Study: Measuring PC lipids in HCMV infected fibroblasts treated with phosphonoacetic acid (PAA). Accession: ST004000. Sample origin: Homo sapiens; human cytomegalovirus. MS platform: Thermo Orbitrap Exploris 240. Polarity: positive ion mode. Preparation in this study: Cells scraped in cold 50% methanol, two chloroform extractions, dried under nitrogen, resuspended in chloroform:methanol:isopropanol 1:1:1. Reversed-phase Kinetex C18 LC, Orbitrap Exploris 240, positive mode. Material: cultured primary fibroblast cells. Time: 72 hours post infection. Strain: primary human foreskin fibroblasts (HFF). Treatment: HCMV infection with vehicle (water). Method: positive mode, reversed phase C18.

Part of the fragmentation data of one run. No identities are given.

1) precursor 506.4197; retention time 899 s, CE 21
98.919 <459>;
99.054 <623>;
102.128 <865>;
116.107 <1000>;
305.801 <622>;
345.120 <460>

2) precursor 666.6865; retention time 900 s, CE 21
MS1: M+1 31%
102.128 <1000>;
190.163 <72>;
212.971 <55>;
230.021 <57>;
273.181 <55>;
455.538 <58>;
565.564 <189>;
609.403 <64>;
655.874 <57>;
666.687 <213>

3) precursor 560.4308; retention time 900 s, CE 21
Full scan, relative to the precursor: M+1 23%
64.977 <488>;
119.055 <362>;
158.964 <1000>;
170.154 <868>;
311.221 <417>;
518.451 <438>;
538.367 <384>

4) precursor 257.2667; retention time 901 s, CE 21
113.931 <8>;
173.085 <8>;
195.013 <21>;
196.005 <15>;
204.149 <8>;
253.911 <9>;
257.267 <1000>

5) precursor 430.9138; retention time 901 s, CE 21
60.081 <76>;
64.977 <105>;
98.984 <59>;
158.964 <1000>;
430.915 <203>

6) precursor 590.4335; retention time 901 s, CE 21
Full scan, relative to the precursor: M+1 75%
74.047 <178>;
102.128 <1000>;
148.934 <198>;
167.977 <187>;
532.942 <202>;
553.482 <176>;
590.428 <302>

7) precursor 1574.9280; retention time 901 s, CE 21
221.085 <242>;
222.086 <88>;
225.043 <138>;
239.095 <92>;
281.051 <248>;
299.062 <199>;
340.977 <83>;
341.018 <167>;
355.070 <347>;
356.069 <163>;
359.029 <133>;
429.088 <110>;
502.892 <87>;
596.706 <85>;
868.473 <91>;
1094.826 <84>;
1551.031 <89>;
1574.924 <1000>

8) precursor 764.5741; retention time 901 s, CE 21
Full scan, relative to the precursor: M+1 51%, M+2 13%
102.128 <1000>;
764.574 <363>

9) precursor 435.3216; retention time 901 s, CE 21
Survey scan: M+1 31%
100.890 <236>;
315.904 <261>;
325.217 <213>;
330.307 <234>;
390.796 <259>;
435.325 <1000>

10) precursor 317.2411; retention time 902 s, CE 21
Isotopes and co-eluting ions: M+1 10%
102.128 <1000>;
136.986 <76>;
148.920 <100>;
268.029 <111>;
310.381 <91>

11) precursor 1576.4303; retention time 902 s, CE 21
221.780 <198>;
286.832 <198>;
355.069 <225>;
360.364 <188>;
499.471 <190>;
1469.441 <239>;
1568.943 <204>;
1576.424 <1000>

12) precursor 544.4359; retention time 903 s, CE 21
65.045 <633>;
65.058 <621>;
158.964 <736>;
175.801 <720>;
227.083 <1000>;
323.207 <758>;
393.997 <664>

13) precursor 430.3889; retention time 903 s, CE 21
60.081 <91>;
64.978 <99>;
98.984 <75>;
158.964 <1000>;
284.926 <44>;
311.294 <71>;
398.984 <44>;
430.389 <101>

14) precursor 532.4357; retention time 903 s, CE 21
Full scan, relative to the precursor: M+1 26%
60.378 <267>;
65.994 <272>;
75.829 <283>;
87.591 <256>;
98.168 <255>;
98.527 <258>;
101.181 <271>;
112.289 <309>;
113.595 <267>;
142.123 <1000>;
150.208 <255>;
232.958 <288>;
262.441 <292>;
265.466 <261>

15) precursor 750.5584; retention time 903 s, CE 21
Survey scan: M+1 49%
88.112 <1000>;
750.559 <571>

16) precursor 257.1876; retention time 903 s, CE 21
86.869 <10>;
134.943 <10>;
194.010 <11>;
195.013 <35>;
196.006 <20>;
205.962 <13>;
243.932 <10>;
257.188 <1000>

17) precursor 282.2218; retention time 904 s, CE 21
128.130 <38>;
214.032 <37>;
234.263 <44>;
282.222 <1000>

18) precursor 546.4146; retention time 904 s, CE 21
57.929 <218>;
58.924 <237>;
64.977 <258>;
80.948 <236>;
92.862 <215>;
112.972 <238>;
156.138 <1000>;
163.893 <243>;
185.790 <200>;
340.815 <211>;
378.042 <191>;
383.266 <225>;
405.034 <210>;
449.907 <219>

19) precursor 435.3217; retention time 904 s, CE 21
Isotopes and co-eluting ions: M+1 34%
59.015 <888>;
83.104 <833>;
308.991 <955>;
344.681 <1000>;
359.417 <888>;
371.319 <916>

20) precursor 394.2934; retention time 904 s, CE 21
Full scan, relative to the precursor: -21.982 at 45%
120.856 <423>;
150.027 <543>;
151.028 <542>;
168.036 <510>;
209.118 <1000>

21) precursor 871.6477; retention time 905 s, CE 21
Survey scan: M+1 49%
111.963 <127>;
160.989 <108>;
176.887 <109>;
209.201 <1000>;
870.025 <149>

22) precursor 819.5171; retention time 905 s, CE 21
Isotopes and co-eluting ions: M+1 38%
118.962 <1000>;
226.857 <976>;
236.167 <890>;
343.390 <947>;
470.330 <892>;
803.213 <958>

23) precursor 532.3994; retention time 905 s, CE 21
75.983 <214>;
142.123 <1000>;
167.157 <201>;
191.056 <194>;
191.806 <191>;
245.994 <241>;
300.840 <192>;
323.396 <208>;
386.276 <205>;
393.448 <195>;
398.017 <217>;
452.038 <191>

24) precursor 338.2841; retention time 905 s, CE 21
97.101 <69>;
207.186 <54>;
256.264 <664>;
303.304 <80>;
321.315 <117>;
338.286 <1000>

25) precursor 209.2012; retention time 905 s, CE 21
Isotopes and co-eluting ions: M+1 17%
149.023 <38>;
167.034 <7>;
209.201 <1000>

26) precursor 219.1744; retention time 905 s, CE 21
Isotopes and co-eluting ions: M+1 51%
66.945 <24>;
83.922 <22>;
105.910 <26>;
219.174 <1000>

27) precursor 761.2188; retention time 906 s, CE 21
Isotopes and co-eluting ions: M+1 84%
139.078 <69>;
184.073 <498>;
534.880 <79>;
725.874 <79>;
733.907 <88>;
761.219 <1000>

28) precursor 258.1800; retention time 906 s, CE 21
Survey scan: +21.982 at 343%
69.974 <38>;
183.167 <37>;
196.005 <51>;
196.245 <37>;
214.826 <35>;
238.219 <39>;
258.179 <1000>

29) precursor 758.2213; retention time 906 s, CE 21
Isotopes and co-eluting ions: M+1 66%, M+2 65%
88.112 <29>;
149.045 <88>;
184.073 <51>;
221.084 <74>;
225.043 <42>;
239.094 <48>;
247.173 <23>;
281.052 <126>;
295.103 <35>;
299.062 <307>;
341.018 <71>;
355.070 <112>;
359.028 <133>;
415.036 <115>;
429.087 <145>;
476.089 <28>;
503.107 <117>;
758.221 <1000>

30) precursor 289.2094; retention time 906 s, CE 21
88.112 <1000>;
137.837 <112>;
154.935 <117>

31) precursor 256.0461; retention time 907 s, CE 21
88.076 <71>;
125.107 <80>;
194.009 <579>;
256.046 <1000>

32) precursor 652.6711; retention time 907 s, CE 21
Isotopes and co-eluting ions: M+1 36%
88.112 <1000>;
117.976 <72>;
565.570 <139>;
652.674 <369>

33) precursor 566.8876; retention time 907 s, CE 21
62.035 <298>;
63.955 <262>;
83.995 <341>;
158.964 <1000>;
200.890 <319>;
227.832 <309>;
230.940 <301>;
282.279 <658>;
283.283 <642>;
299.307 <402>;
309.327 <335>;
310.310 <599>;
310.330 <384>;
311.314 <553>;
327.335 <446>;
343.910 <368>;
430.877 <351>;
430.912 <534>

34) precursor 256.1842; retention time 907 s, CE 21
125.107 <6>;
194.009 <47>;
256.184 <1000>

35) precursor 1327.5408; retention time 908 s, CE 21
138.067 <830>;
290.921 <967>;
296.926 <886>;
390.285 <850>;
403.717 <854>;
429.813 <818>;
438.998 <1000>;
474.433 <994>;
712.239 <953>

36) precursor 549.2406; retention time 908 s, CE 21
77.070 <536>;
185.874 <517>;
191.178 <508>;
220.981 <507>;
310.333 <559>;
413.266 <1000>;
431.924 <556>

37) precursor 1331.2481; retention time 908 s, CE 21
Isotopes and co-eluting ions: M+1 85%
147.117 <73>;
149.132 <88>;
162.901 <36>;
191.179 <48>;
324.923 <39>;
418.481 <42>;
661.464 <39>;
662.323 <41>;
719.561 <40>;
752.460 <41>;
805.257 <40>;
958.893 <53>;
1044.285 <42>;
1205.386 <43>;
1314.219 <58>;
1331.251 <1000>

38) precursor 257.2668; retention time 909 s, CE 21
50.920 <8>;
129.835 <9>;
194.008 <11>;
195.013 <23>;
196.006 <12>;
196.234 <9>;
198.126 <9>;
257.267 <1000>

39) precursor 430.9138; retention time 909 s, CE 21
60.081 <60>;
64.977 <124>;
98.984 <60>;
158.964 <1000>;
311.295 <48>;
430.915 <166>

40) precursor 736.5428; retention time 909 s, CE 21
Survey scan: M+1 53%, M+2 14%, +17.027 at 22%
539.585 <31>;
551.327 <73>;
607.390 <143>;
663.451 <158>;
671.420 <27>;
736.542 <1000>

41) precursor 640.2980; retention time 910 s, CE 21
102.128 <1000>;
103.131 <171>;
149.027 <128>;
216.056 <150>;
269.781 <174>;
532.357 <142>

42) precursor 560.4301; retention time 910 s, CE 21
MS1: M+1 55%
60.889 <497>;
64.978 <604>;
104.086 <476>;
158.964 <1000>;
170.154 <874>;
380.400 <496>;
476.908 <524>;
488.870 <475>

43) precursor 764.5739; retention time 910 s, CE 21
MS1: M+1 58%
102.128 <1000>;
764.574 <372>

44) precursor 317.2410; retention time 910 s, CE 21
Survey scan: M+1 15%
58.004 <83>;
64.977 <106>;
83.100 <88>;
102.128 <1000>;
188.195 <100>;
271.780 <92>

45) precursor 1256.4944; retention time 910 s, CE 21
189.988 <892>;
199.848 <941>;
218.019 <1000>;
223.274 <905>;
629.405 <952>;
1180.252 <999>

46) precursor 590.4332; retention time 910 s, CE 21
63.994 <184>;
74.883 <160>;
102.097 <244>;
102.128 <1000>;
547.882 <174>;
590.434 <270>

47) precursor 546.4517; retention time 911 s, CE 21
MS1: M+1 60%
80.948 <469>;
154.194 <467>;
156.139 <1000>;
219.144 <443>;
274.823 <406>;
288.159 <427>;
288.179 <393>;
466.087 <454>;
536.509 <444>

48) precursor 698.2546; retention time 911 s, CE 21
74.097 <183>;
102.128 <219>;
149.046 <189>;
221.085 <381>;
222.149 <185>;
225.042 <318>;
227.219 <189>;
239.095 <314>;
270.034 <167>;
295.103 <581>;
357.767 <174>;
399.332 <171>;
698.255 <1000>

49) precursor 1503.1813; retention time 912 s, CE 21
171.415 <808>;
175.567 <790>;
176.253 <762>;
265.240 <763>;
444.838 <793>;
489.461 <848>;
492.110 <790>;
545.583 <791>;
708.520 <761>;
1299.898 <1000>

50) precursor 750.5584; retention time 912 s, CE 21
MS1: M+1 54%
88.112 <1000>;
750.558 <553>

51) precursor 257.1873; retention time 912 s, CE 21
77.917 <10>;
88.993 <10>;
125.108 <11>;
162.953 <9>;
194.009 <18>;
195.013 <26>;
216.822 <10>;
257.187 <1000>

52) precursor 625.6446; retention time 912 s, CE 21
75.054 <129>;
88.112 <1000>;
117.882 <141>;
258.838 <133>;
260.959 <122>;
513.255 <273>;
625.638 <321>

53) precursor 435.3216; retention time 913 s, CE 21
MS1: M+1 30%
113.866 <203>;
137.104 <250>;
180.821 <211>;
245.086 <237>;
281.797 <261>;
380.939 <245>;
406.307 <222>;
435.324 <1000>

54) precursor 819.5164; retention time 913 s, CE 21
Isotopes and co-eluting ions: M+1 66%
95.045 <458>;
114.946 <538>;
132.995 <530>;
156.175 <1000>;
353.655 <528>;
416.923 <510>;
442.733 <465>;
636.078 <627>;
764.081 <548>

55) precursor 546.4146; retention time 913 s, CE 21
98.953 <323>;
102.857 <286>;
104.982 <355>;
124.097 <341>;
156.138 <1000>;
219.205 <312>;
258.005 <286>;
481.105 <338>

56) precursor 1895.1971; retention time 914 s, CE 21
151.756 <677>;
154.321 <669>;
158.304 <1000>;
228.265 <814>;
299.928 <785>;
695.406 <760>;
1072.931 <727>;
1432.895 <782>;
1562.390 <922>

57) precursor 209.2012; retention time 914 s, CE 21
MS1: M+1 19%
149.023 <38>;
167.034 <6>;
209.201 <1000>

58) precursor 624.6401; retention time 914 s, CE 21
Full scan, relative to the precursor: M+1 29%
85.920 <80>;
88.112 <1000>;
92.958 <68>;
99.893 <71>;
107.042 <63>;
110.116 <64>;
155.088 <71>;
221.085 <150>;
239.095 <83>;
282.280 <91>;
340.007 <78>;
495.407 <89>;
537.538 <119>;
565.563 <256>;
624.635 <629>

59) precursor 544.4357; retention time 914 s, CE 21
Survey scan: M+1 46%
59.948 <582>;
62.918 <564>;
84.991 <593>;
85.998 <580>;
109.955 <627>;
150.147 <645>;
152.906 <701>;
158.964 <828>;
163.213 <579>;
167.994 <1000>;
227.083 <812>;
414.910 <711>

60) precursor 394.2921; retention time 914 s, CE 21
91.949 <193>;
92.884 <209>;
149.024 <227>;
150.026 <241>;
151.028 <300>;
203.085 <1000>;
209.117 <342>
